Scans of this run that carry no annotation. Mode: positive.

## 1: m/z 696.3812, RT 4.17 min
<peaks>
59.0612: 999;
60.0816: 627;
637.3048: 367;
581.2421: 259;
337.0233: 182;
525.1799: 143;
393.0858: 82;
147.1166: 72;
83.0497: 72;
57.0707: 63;
696.3774: 56;
469.1167: 45;
239.0466: 29
</peaks>

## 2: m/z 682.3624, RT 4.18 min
<peaks>
682.3622: 999;
637.3044: 907;
581.2423: 748;
337.0233: 530;
525.1803: 415;
393.0849: 248;
57.0707: 150;
83.0498: 140;
147.1167: 133;
638.3067: 123;
582.2489: 102;
469.1186: 92;
239.0477: 73;
92.0239: 72;
92.0178: 33;
637.4118: 22;
395.1303: 21;
163.0159: 20;
526.1829: 20
</peaks>

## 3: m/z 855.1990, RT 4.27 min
<peaks>
614.1608: 999;
615.1607: 553;
511.1595: 480;
217.0176: 476;
618.1843: 458;
512.1625: 308;
559.1543: 258;
617.1810: 217;
660.1646: 199;
184.0735: 186;
570.1703: 180;
560.1515: 88;
558.1603: 83;
571.1752: 81;
660.2791: 77;
619.1835: 76;
661.2944: 70;
498.1478: 66;
218.0213: 59;
633.1700: 59;
661.1680: 52;
349.8868: 50;
666.4097: 49;
809.1929: 49;
115.1302: 40;
89.0601: 39;
109.0030: 37;
92.9969: 33
</peaks>

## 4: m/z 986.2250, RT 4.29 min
<peaks>
792.1937: 999;
598.1657: 827;
616.1764: 229;
511.1577: 168;
793.1986: 156;
599.1700: 135;
557.1616: 131;
539.1526: 113;
570.1697: 109;
497.1389: 82;
177.0903: 56;
496.1343: 49;
88.0226: 44;
791.1950: 27;
524.1306: 25;
706.0787: 25;
617.1837: 21;
558.1658: 21;
571.1719: 20
</peaks>

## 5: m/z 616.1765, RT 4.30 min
<peaks>
616.1761: 999;
557.1631: 488;
498.1497: 308;
558.1653: 59;
499.1548: 35;
61.9077: 24;
497.1452: 15;
556.1694: 13
</peaks>

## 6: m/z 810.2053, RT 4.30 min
<peaks>
616.1758: 999;
557.1628: 369;
617.1792: 143;
498.1492: 121;
810.2042: 54;
558.1646: 52;
61.9070: 22;
615.1777: 20
</peaks>

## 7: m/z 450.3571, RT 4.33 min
<peaks>
60.0815: 999;
149.0231: 220;
377.0896: 198;
59.0611: 185;
433.1532: 148;
321.0278: 110;
57.0706: 71;
89.0601: 66;
71.0862: 39;
434.2669: 39;
100.1123: 33;
83.0496: 30;
95.0861: 29;
81.0702: 27;
83.0861: 24;
175.0155: 23;
167.0332: 20;
405.3555: 20
</peaks>

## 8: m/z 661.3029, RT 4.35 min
<peaks>
661.3021: 999;
184.0731: 229;
181.0255: 50;
86.0969: 44;
409.1743: 32;
124.9998: 25;
455.1354: 19;
615.1616: 14;
195.0362: 13;
185.0768: 12;
614.1650: 11;
560.1437: 11;
83.0498: 10;
116.9678: 8;
60.0815: 6
</peaks>

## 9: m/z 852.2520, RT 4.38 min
<peaks>
616.1760: 999;
557.1630: 368;
617.1792: 163;
498.1495: 137;
852.2477: 83;
558.1673: 69;
184.0738: 36
</peaks>

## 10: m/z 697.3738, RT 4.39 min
<peaks>
59.0612: 999;
697.3715: 172;
639.3202: 122;
331.1304: 109;
60.0815: 87;
433.1542: 77;
387.1922: 49;
175.0148: 45;
377.0904: 40;
117.0104: 37;
92.0231: 31;
83.0499: 29;
181.0267: 26;
89.0602: 23
</peaks>

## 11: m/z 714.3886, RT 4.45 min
<peaks>
669.3304: 999;
181.0257: 713;
369.1819: 540;
83.0497: 495;
313.1195: 356;
613.2687: 327;
714.3872: 244;
557.2055: 215;
189.0310: 163;
227.0463: 150;
670.3329: 147;
147.1165: 88;
283.1083: 87;
57.0707: 78;
175.0149: 63;
245.0925: 56;
92.0209: 48;
370.1848: 46;
241.0620: 35;
184.0737: 31;
73.0290: 30;
55.0550: 29
</peaks>

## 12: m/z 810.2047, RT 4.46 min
<peaks>
616.1759: 999;
557.1628: 380;
617.1787: 145;
498.1491: 110;
558.1657: 54;
810.2046: 53;
615.1777: 22
</peaks>

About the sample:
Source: Homo sapiens
MS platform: Q-Exactive MS
Study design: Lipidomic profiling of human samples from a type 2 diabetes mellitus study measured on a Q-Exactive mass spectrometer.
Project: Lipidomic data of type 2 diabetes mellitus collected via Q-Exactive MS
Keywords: metabolomics
